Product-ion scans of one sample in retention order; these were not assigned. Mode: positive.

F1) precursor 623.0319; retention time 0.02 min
peak_mz 623.033, abundance 100; peak_mz 558.015, abundance 31; peak_mz 540.006, abundance 100; peak_mz 477.990, abundance 41; peak_mz 475.992, abundance 20; peak_mz 455.986, abundance 20; peak_mz 415.972, abundance 18; peak_mz 413.979, abundance 18; peak_mz 393.969, abundance 22; peak_mz 331.955, abundance 14

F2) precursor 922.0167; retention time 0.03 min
peak_mz 922.020, abundance 100; peak_mz 789.979, abundance 6; peak_mz 607.465, abundance 3; peak_mz 522.466, abundance 3; peak_mz 301.148, abundance 3; peak_mz 239.088, abundance 3

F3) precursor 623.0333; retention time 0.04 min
peak_mz 623.033, abundance 96; peak_mz 558.017, abundance 34; peak_mz 541.009, abundance 12; peak_mz 540.008, abundance 100; peak_mz 477.989, abundance 40; peak_mz 475.997, abundance 23; peak_mz 455.987, abundance 22; peak_mz 415.971, abundance 17; peak_mz 413.974, abundance 17; peak_mz 393.969, abundance 22

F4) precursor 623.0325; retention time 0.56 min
peak_mz 623.033, abundance 93; peak_mz 558.015, abundance 30; peak_mz 540.008, abundance 100; peak_mz 477.985, abundance 38; peak_mz 475.993, abundance 23; peak_mz 455.986, abundance 20; peak_mz 415.968, abundance 15; peak_mz 413.975, abundance 14; peak_mz 393.971, abundance 21; peak_mz 331.952, abundance 15

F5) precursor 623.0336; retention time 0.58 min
peak_mz 623.033, abundance 85; peak_mz 558.019, abundance 32; peak_mz 540.005, abundance 100; peak_mz 477.990, abundance 42; peak_mz 475.995, abundance 22; peak_mz 455.985, abundance 17; peak_mz 415.973, abundance 16; peak_mz 413.978, abundance 18; peak_mz 393.970, abundance 24; peak_mz 331.956, abundance 14

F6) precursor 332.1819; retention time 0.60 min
peak_mz 187.141, abundance 11; peak_mz 173.127, abundance 6; peak_mz 166.087, abundance 31; peak_mz 157.134, abundance 7; peak_mz 149.047, abundance 5; peak_mz 131.050, abundance 4; peak_mz 121.086, abundance 14; peak_mz 120.083, abundance 100

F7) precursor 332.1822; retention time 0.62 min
peak_mz 201.123, abundance 8; peak_mz 187.144, abundance 46; peak_mz 166.087, abundance 35; peak_mz 157.137, abundance 22; peak_mz 149.062, abundance 11; peak_mz 142.126, abundance 9; peak_mz 120.081, abundance 100; peak_mz 116.078, abundance 12; peak_mz 115.071, abundance 8; peak_mz 114.065, abundance 11

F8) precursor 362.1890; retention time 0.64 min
peak_mz 201.124, abundance 34; peak_mz 188.144, abundance 10; peak_mz 187.145, abundance 100; peak_mz 185.169, abundance 33; peak_mz 166.085, abundance 13; peak_mz 148.051, abundance 12; peak_mz 142.130, abundance 10; peak_mz 141.110, abundance 10; peak_mz 129.108, abundance 11; peak_mz 116.075, abundance 13

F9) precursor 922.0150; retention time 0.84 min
peak_mz 922.016, abundance 100; peak_mz 790.928, abundance 3; peak_mz 789.965, abundance 4; peak_mz 556.217, abundance 3; peak_mz 539.602, abundance 3; peak_mz 461.158, abundance 3; peak_mz 403.209, abundance 3; peak_mz 260.196, abundance 3; peak_mz 188.077, abundance 4; peak_mz 130.088, abundance 3

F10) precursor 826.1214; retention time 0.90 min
peak_mz 623.040, abundance 13; peak_mz 622.026, abundance 100; peak_mz 205.096, abundance 11; peak_mz 189.072, abundance 8; peak_mz 188.072, abundance 64

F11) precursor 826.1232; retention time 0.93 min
peak_mz 624.035, abundance 5; peak_mz 623.030, abundance 19; peak_mz 622.031, abundance 100; peak_mz 205.093, abundance 11; peak_mz 189.073, abundance 7; peak_mz 188.071, abundance 58; peak_mz 146.064, abundance 4

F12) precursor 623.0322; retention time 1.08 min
peak_mz 623.033, abundance 85; peak_mz 558.018, abundance 34; peak_mz 540.007, abundance 100; peak_mz 477.986, abundance 31; peak_mz 475.991, abundance 21; peak_mz 455.980, abundance 17; peak_mz 415.969, abundance 12; peak_mz 413.977, abundance 17; peak_mz 393.971, abundance 20; peak_mz 331.955, abundance 13

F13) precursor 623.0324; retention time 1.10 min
peak_mz 623.032, abundance 86; peak_mz 558.014, abundance 34; peak_mz 540.007, abundance 100; peak_mz 477.989, abundance 40; peak_mz 475.991, abundance 25; peak_mz 455.989, abundance 21; peak_mz 415.970, abundance 14; peak_mz 413.976, abundance 18; peak_mz 393.969, abundance 28; peak_mz 331.954, abundance 15

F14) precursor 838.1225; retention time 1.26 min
peak_mz 624.029, abundance 6; peak_mz 623.035, abundance 14; peak_mz 622.030, abundance 100; peak_mz 218.093, abundance 12; peak_mz 217.098, abundance 30; peak_mz 144.082, abundance 27

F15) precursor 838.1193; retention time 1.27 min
peak_mz 623.038, abundance 12; peak_mz 622.030, abundance 100; peak_mz 621.912, abundance 5; peak_mz 540.008, abundance 6; peak_mz 218.089, abundance 7; peak_mz 217.098, abundance 36; peak_mz 217.067, abundance 6; peak_mz 145.088, abundance 5; peak_mz 144.081, abundance 34

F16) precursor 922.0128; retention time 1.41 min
peak_mz 922.021, abundance 100; peak_mz 699.531, abundance 3; peak_mz 588.864, abundance 3; peak_mz 494.892, abundance 3; peak_mz 252.040, abundance 3; peak_mz 225.109, abundance 4

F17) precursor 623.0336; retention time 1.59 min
peak_mz 623.031, abundance 91; peak_mz 558.016, abundance 35; peak_mz 541.004, abundance 13; peak_mz 540.004, abundance 100; peak_mz 477.990, abundance 40; peak_mz 475.992, abundance 24; peak_mz 455.987, abundance 21; peak_mz 413.976, abundance 18; peak_mz 393.969, abundance 23; peak_mz 331.953, abundance 13

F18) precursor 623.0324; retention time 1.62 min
peak_mz 623.032, abundance 86; peak_mz 558.017, abundance 37; peak_mz 541.010, abundance 13; peak_mz 540.007, abundance 100; peak_mz 477.990, abundance 41; peak_mz 475.992, abundance 21; peak_mz 455.986, abundance 23; peak_mz 415.973, abundance 15; peak_mz 413.975, abundance 16; peak_mz 393.970, abundance 24

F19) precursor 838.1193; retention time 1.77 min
peak_mz 623.031, abundance 12; peak_mz 622.032, abundance 100; peak_mz 218.096, abundance 9; peak_mz 217.097, abundance 35; peak_mz 144.082, abundance 39

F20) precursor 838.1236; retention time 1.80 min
peak_mz 623.032, abundance 19; peak_mz 622.948, abundance 4; peak_mz 622.029, abundance 100; peak_mz 621.931, abundance 10; peak_mz 621.875, abundance 4; peak_mz 540.003, abundance 6; peak_mz 218.096, abundance 12; peak_mz 218.076, abundance 6; peak_mz 217.097, abundance 35; peak_mz 144.081, abundance 21

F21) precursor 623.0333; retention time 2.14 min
peak_mz 623.030, abundance 91; peak_mz 558.018, abundance 38; peak_mz 541.006, abundance 15; peak_mz 540.006, abundance 100; peak_mz 477.991, abundance 42; peak_mz 475.994, abundance 27; peak_mz 455.988, abundance 25; peak_mz 415.973, abundance 15; peak_mz 393.969, abundance 23; peak_mz 331.952, abundance 14

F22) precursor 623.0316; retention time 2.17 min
peak_mz 623.032, abundance 99; peak_mz 558.012, abundance 36; peak_mz 540.006, abundance 100; peak_mz 477.988, abundance 43; peak_mz 475.992, abundance 26; peak_mz 455.986, abundance 20; peak_mz 415.974, abundance 16; peak_mz 413.975, abundance 13; peak_mz 393.971, abundance 25; peak_mz 331.956, abundance 17

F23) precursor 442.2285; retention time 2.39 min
peak_mz 295.137, abundance 18; peak_mz 295.105, abundance 28; peak_mz 253.126, abundance 9; peak_mz 229.154, abundance 19; peak_mz 226.110, abundance 9; peak_mz 216.145, abundance 12; peak_mz 215.142, abundance 100; peak_mz 201.122, abundance 9; peak_mz 155.075, abundance 11; peak_mz 139.070, abundance 9

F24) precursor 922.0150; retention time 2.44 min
peak_mz 922.012, abundance 100; peak_mz 790.000, abundance 6; peak_mz 680.285, abundance 4; peak_mz 641.025, abundance 3; peak_mz 335.677, abundance 3; peak_mz 303.159, abundance 3; peak_mz 301.073, abundance 11; peak_mz 189.084, abundance 4; peak_mz 157.139, abundance 4; peak_mz 124.096, abundance 3

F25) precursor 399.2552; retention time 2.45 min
peak_mz 258.148, abundance 9; peak_mz 229.157, abundance 18; peak_mz 215.140, abundance 33; peak_mz 199.179, abundance 12; peak_mz 187.108, abundance 21; peak_mz 174.102, abundance 11; peak_mz 173.093, abundance 100; peak_mz 159.115, abundance 17; peak_mz 145.058, abundance 15; peak_mz 116.072, abundance 14

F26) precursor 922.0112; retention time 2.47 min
peak_mz 922.023, abundance 100; peak_mz 849.674, abundance 3; peak_mz 790.021, abundance 3; peak_mz 604.010, abundance 3; peak_mz 526.253, abundance 3; peak_mz 523.202, abundance 3; peak_mz 496.172, abundance 3; peak_mz 302.078, abundance 4; peak_mz 301.073, abundance 18; peak_mz 301.016, abundance 4

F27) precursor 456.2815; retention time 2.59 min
peak_mz 231.095, abundance 20; peak_mz 230.113, abundance 17; peak_mz 229.153, abundance 100; peak_mz 227.097, abundance 8; peak_mz 215.132, abundance 13; peak_mz 213.125, abundance 10; peak_mz 212.106, abundance 9; peak_mz 194.083, abundance 16; peak_mz 181.077, abundance 8; peak_mz 117.105, abundance 7

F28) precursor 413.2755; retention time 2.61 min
peak_mz 229.152, abundance 39; peak_mz 216.145, abundance 14; peak_mz 215.140, abundance 98; peak_mz 199.184, abundance 25; peak_mz 187.110, abundance 100; peak_mz 173.132, abundance 20; peak_mz 169.136, abundance 8; peak_mz 167.081, abundance 9; peak_mz 157.096, abundance 16; peak_mz 116.074, abundance 12

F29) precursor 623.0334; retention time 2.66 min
peak_mz 623.032, abundance 91; peak_mz 558.019, abundance 32; peak_mz 540.005, abundance 100; peak_mz 477.991, abundance 38; peak_mz 475.995, abundance 24; peak_mz 455.986, abundance 23; peak_mz 415.975, abundance 15; peak_mz 413.975, abundance 14; peak_mz 393.971, abundance 20; peak_mz 331.952, abundance 10

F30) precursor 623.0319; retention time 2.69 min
peak_mz 623.032, abundance 86; peak_mz 558.017, abundance 36; peak_mz 541.007, abundance 12; peak_mz 540.007, abundance 100; peak_mz 477.989, abundance 38; peak_mz 475.995, abundance 22; peak_mz 455.988, abundance 22; peak_mz 415.973, abundance 16; peak_mz 413.975, abundance 13; peak_mz 393.970, abundance 24

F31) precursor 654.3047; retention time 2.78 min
peak_mz 423.187, abundance 11; peak_mz 301.153, abundance 7; peak_mz 267.097, abundance 11; peak_mz 245.118, abundance 10; peak_mz 228.135, abundance 20; peak_mz 215.146, abundance 8; peak_mz 200.137, abundance 7; peak_mz 188.111, abundance 11; peak_mz 187.107, abundance 100; peak_mz 183.114, abundance 11

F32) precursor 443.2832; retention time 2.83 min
peak_mz 330.193, abundance 6; peak_mz 230.155, abundance 18; peak_mz 229.155, abundance 100; peak_mz 217.121, abundance 6; peak_mz 215.142, abundance 12; peak_mz 200.141, abundance 6; peak_mz 187.142, abundance 13; peak_mz 183.153, abundance 6; peak_mz 144.083, abundance 9; peak_mz 127.092, abundance 7

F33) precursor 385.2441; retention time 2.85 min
peak_mz 251.147, abundance 5; peak_mz 230.157, abundance 18; peak_mz 229.155, abundance 100; peak_mz 229.101, abundance 8; peak_mz 215.138, abundance 11; peak_mz 169.091, abundance 5; peak_mz 155.085, abundance 7; peak_mz 143.120, abundance 5; peak_mz 129.104, abundance 16; peak_mz 120.072, abundance 5

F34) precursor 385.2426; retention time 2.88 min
peak_mz 230.162, abundance 8; peak_mz 229.154, abundance 100; peak_mz 215.141, abundance 11; peak_mz 213.117, abundance 5; peak_mz 183.150, abundance 7; peak_mz 155.083, abundance 10; peak_mz 129.103, abundance 23; peak_mz 127.092, abundance 8; peak_mz 115.080, abundance 6; peak_mz 110.074, abundance 9

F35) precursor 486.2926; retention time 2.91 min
peak_mz 286.176, abundance 36; peak_mz 268.165, abundance 8; peak_mz 244.160, abundance 9; peak_mz 229.153, abundance 100; peak_mz 215.138, abundance 7; peak_mz 203.103, abundance 8; peak_mz 201.124, abundance 12; peak_mz 173.130, abundance 67; peak_mz 155.083, abundance 44; peak_mz 127.090, abundance 40

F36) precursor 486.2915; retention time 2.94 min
peak_mz 286.179, abundance 43; peak_mz 230.162, abundance 18; peak_mz 229.156, abundance 100; peak_mz 203.103, abundance 24; peak_mz 201.124, abundance 18; peak_mz 173.129, abundance 82; peak_mz 173.098, abundance 11; peak_mz 155.084, abundance 69; peak_mz 129.104, abundance 12; peak_mz 127.090, abundance 33

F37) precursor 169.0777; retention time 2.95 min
peak_mz 169.078, abundance 100; peak_mz 167.064, abundance 4; peak_mz 142.062, abundance 9; peak_mz 141.057, abundance 5; peak_mz 115.060, abundance 8; peak_mz 115.041, abundance 6; peak_mz 110.074, abundance 5; peak_mz 95.067, abundance 4

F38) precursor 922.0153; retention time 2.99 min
peak_mz 922.021, abundance 100; peak_mz 789.958, abundance 4; peak_mz 783.786, abundance 4; peak_mz 661.337, abundance 3; peak_mz 634.772, abundance 3; peak_mz 457.199, abundance 7; peak_mz 403.208, abundance 3; peak_mz 354.204, abundance 3; peak_mz 245.113, abundance 6; peak_mz 136.068, abundance 3

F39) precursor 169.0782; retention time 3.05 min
peak_mz 169.077, abundance 100; peak_mz 167.128, abundance 2; peak_mz 162.076, abundance 2; peak_mz 142.067, abundance 3; peak_mz 142.048, abundance 1; peak_mz 141.058, abundance 2; peak_mz 116.061, abundance 2; peak_mz 115.056, abundance 19; peak_mz 110.073, abundance 3; peak_mz 109.079, abundance 2

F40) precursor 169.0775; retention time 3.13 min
peak_mz 169.076, abundance 100; peak_mz 153.032, abundance 2; peak_mz 152.017, abundance 2; peak_mz 151.025, abundance 7; peak_mz 145.078, abundance 2; peak_mz 142.069, abundance 6; peak_mz 134.020, abundance 2; peak_mz 120.022, abundance 2; peak_mz 116.059, abundance 2; peak_mz 115.055, abundance 12

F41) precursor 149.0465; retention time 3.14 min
peak_mz 134.007, abundance 38; peak_mz 133.016, abundance 100; peak_mz 120.015, abundance 18; peak_mz 116.003, abundance 20; peak_mz 115.007, abundance 52; peak_mz 107.056, abundance 18; peak_mz 104.982, abundance 27

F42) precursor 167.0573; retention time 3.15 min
peak_mz 157.000, abundance 20; peak_mz 152.022, abundance 37; peak_mz 151.026, abundance 100; peak_mz 142.058, abundance 28; peak_mz 137.071, abundance 23; peak_mz 133.016, abundance 76; peak_mz 121.091, abundance 28; peak_mz 115.053, abundance 64; peak_mz 110.065, abundance 38; peak_mz 95.063, abundance 29

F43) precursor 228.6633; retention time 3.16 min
peak_mz 227.037, abundance 13; peak_mz 226.158, abundance 19; peak_mz 216.139, abundance 24; peak_mz 215.140, abundance 100; peak_mz 209.128, abundance 15; peak_mz 169.134, abundance 13; peak_mz 165.142, abundance 14; peak_mz 156.078, abundance 16; peak_mz 129.106, abundance 23; peak_mz 110.071, abundance 20

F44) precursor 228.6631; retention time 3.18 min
peak_mz 226.146, abundance 11; peak_mz 216.144, abundance 15; peak_mz 215.140, abundance 100; peak_mz 208.139, abundance 15; peak_mz 165.142, abundance 10; peak_mz 156.080, abundance 12; peak_mz 144.075, abundance 11; peak_mz 129.104, abundance 39; peak_mz 112.088, abundance 10; peak_mz 110.074, abundance 21

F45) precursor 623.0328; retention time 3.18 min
peak_mz 623.031, abundance 99; peak_mz 558.020, abundance 36; peak_mz 541.004, abundance 13; peak_mz 540.006, abundance 100; peak_mz 477.989, abundance 43; peak_mz 475.995, abundance 25; peak_mz 455.985, abundance 22; peak_mz 415.974, abundance 17; peak_mz 413.976, abundance 15; peak_mz 393.968, abundance 21

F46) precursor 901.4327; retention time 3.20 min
peak_mz 901.443, abundance 16; peak_mz 643.274, abundance 7; peak_mz 642.280, abundance 36; peak_mz 641.277, abundance 100; peak_mz 447.169, abundance 6; peak_mz 360.138, abundance 11; peak_mz 283.147, abundance 8; peak_mz 282.150, abundance 19; peak_mz 261.161, abundance 9; peak_mz 245.127, abundance 8

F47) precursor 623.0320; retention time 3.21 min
peak_mz 623.033, abundance 94; peak_mz 558.019, abundance 37; peak_mz 540.006, abundance 100; peak_mz 477.988, abundance 36; peak_mz 475.994, abundance 22; peak_mz 455.987, abundance 20; peak_mz 415.970, abundance 16; peak_mz 413.975, abundance 16; peak_mz 393.968, abundance 21; peak_mz 331.956, abundance 13

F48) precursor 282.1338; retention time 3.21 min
peak_mz 253.127, abundance 29; peak_mz 235.117, abundance 28; peak_mz 195.082, abundance 11; peak_mz 156.076, abundance 63; peak_mz 155.088, abundance 14; peak_mz 136.077, abundance 100; peak_mz 129.103, abundance 13; peak_mz 120.080, abundance 18; peak_mz 119.051, abundance 16; peak_mz 110.073, abundance 27

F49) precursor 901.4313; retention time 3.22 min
peak_mz 901.443, abundance 10; peak_mz 643.286, abundance 8; peak_mz 643.252, abundance 7; peak_mz 642.284, abundance 32; peak_mz 641.276, abundance 100; peak_mz 544.212, abundance 7; peak_mz 360.139, abundance 13; peak_mz 282.142, abundance 21; peak_mz 282.108, abundance 7; peak_mz 261.163, abundance 7

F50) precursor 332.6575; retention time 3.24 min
peak_mz 275.121, abundance 13; peak_mz 253.130, abundance 42; peak_mz 237.120, abundance 44; peak_mz 235.118, abundance 42; peak_mz 192.105, abundance 18; peak_mz 174.097, abundance 11; peak_mz 156.077, abundance 100; peak_mz 136.077, abundance 28; peak_mz 120.081, abundance 12; peak_mz 110.074, abundance 61

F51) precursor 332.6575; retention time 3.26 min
peak_mz 275.125, abundance 12; peak_mz 253.128, abundance 29; peak_mz 237.125, abundance 52; peak_mz 235.122, abundance 37; peak_mz 192.103, abundance 23; peak_mz 174.094, abundance 11; peak_mz 156.079, abundance 100; peak_mz 136.076, abundance 36; peak_mz 120.083, abundance 17; peak_mz 110.075, abundance 56

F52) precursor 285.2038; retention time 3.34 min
peak_mz 255.112, abundance 8; peak_mz 229.148, abundance 13; peak_mz 216.142, abundance 11; peak_mz 215.139, abundance 100; peak_mz 195.076, abundance 8; peak_mz 169.137, abundance 17; peak_mz 130.094, abundance 9; peak_mz 129.105, abundance 33; peak_mz 116.070, abundance 10; peak_mz 110.076, abundance 9

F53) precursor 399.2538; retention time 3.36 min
peak_mz 299.165, abundance 9; peak_mz 245.110, abundance 9; peak_mz 229.155, abundance 100; peak_mz 213.073, abundance 11; peak_mz 201.118, abundance 10; peak_mz 136.081, abundance 11; peak_mz 129.106, abundance 14; peak_mz 127.085, abundance 11; peak_mz 120.083, abundance 8; peak_mz 116.076, abundance 15

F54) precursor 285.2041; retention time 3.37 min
peak_mz 244.165, abundance 23; peak_mz 229.153, abundance 18; peak_mz 216.147, abundance 29; peak_mz 215.139, abundance 100; peak_mz 156.075, abundance 10; peak_mz 147.114, abundance 12; peak_mz 130.099, abundance 10; peak_mz 129.104, abundance 50; peak_mz 122.105, abundance 16; peak_mz 116.069, abundance 13

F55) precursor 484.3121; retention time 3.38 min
peak_mz 229.153, abundance 30; peak_mz 216.142, abundance 14; peak_mz 215.139, abundance 100; peak_mz 211.142, abundance 8; peak_mz 187.109, abundance 14; peak_mz 185.128, abundance 11; peak_mz 169.135, abundance 17; peak_mz 158.062, abundance 8; peak_mz 120.082, abundance 14; peak_mz 114.068, abundance 10

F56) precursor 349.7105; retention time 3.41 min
peak_mz 341.262, abundance 18; peak_mz 270.193, abundance 40; peak_mz 254.167, abundance 16; peak_mz 253.165, abundance 100; peak_mz 253.108, abundance 11; peak_mz 231.114, abundance 14; peak_mz 215.138, abundance 21; peak_mz 211.145, abundance 12; peak_mz 185.107, abundance 9; peak_mz 138.075, abundance 10

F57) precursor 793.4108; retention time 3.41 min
peak_mz 565.250, abundance 33; peak_mz 466.197, abundance 21; peak_mz 419.189, abundance 18; peak_mz 369.142, abundance 39; peak_mz 341.146, abundance 15; peak_mz 284.124, abundance 21; peak_mz 229.157, abundance 100; peak_mz 197.128, abundance 22; peak_mz 187.075, abundance 38; peak_mz 169.135, abundance 97

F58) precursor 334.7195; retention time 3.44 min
peak_mz 256.069, abundance 24; peak_mz 255.063, abundance 100; peak_mz 255.025, abundance 11; peak_mz 244.167, abundance 7; peak_mz 226.160, abundance 5; peak_mz 181.097, abundance 6; peak_mz 173.129, abundance 5; peak_mz 157.083, abundance 5; peak_mz 129.106, abundance 7; peak_mz 116.072, abundance 14

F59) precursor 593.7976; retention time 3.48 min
peak_mz 591.317, abundance 6; peak_mz 557.266, abundance 5; peak_mz 326.211, abundance 7; peak_mz 231.121, abundance 5; peak_mz 231.090, abundance 5; peak_mz 230.114, abundance 100; peak_mz 229.156, abundance 12; peak_mz 155.084, abundance 9

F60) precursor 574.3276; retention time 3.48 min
peak_mz 360.198, abundance 19; peak_mz 291.077, abundance 11; peak_mz 249.104, abundance 11; peak_mz 247.110, abundance 86; peak_mz 230.087, abundance 26; peak_mz 215.137, abundance 60; peak_mz 211.144, abundance 10; peak_mz 183.115, abundance 13; peak_mz 166.089, abundance 100; peak_mz 120.085, abundance 12

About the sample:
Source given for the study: animalia
Acquired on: maXis
Preparation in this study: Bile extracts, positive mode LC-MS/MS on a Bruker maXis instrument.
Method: positive mode LC-MS/MS, maXis
Material: bile
Project: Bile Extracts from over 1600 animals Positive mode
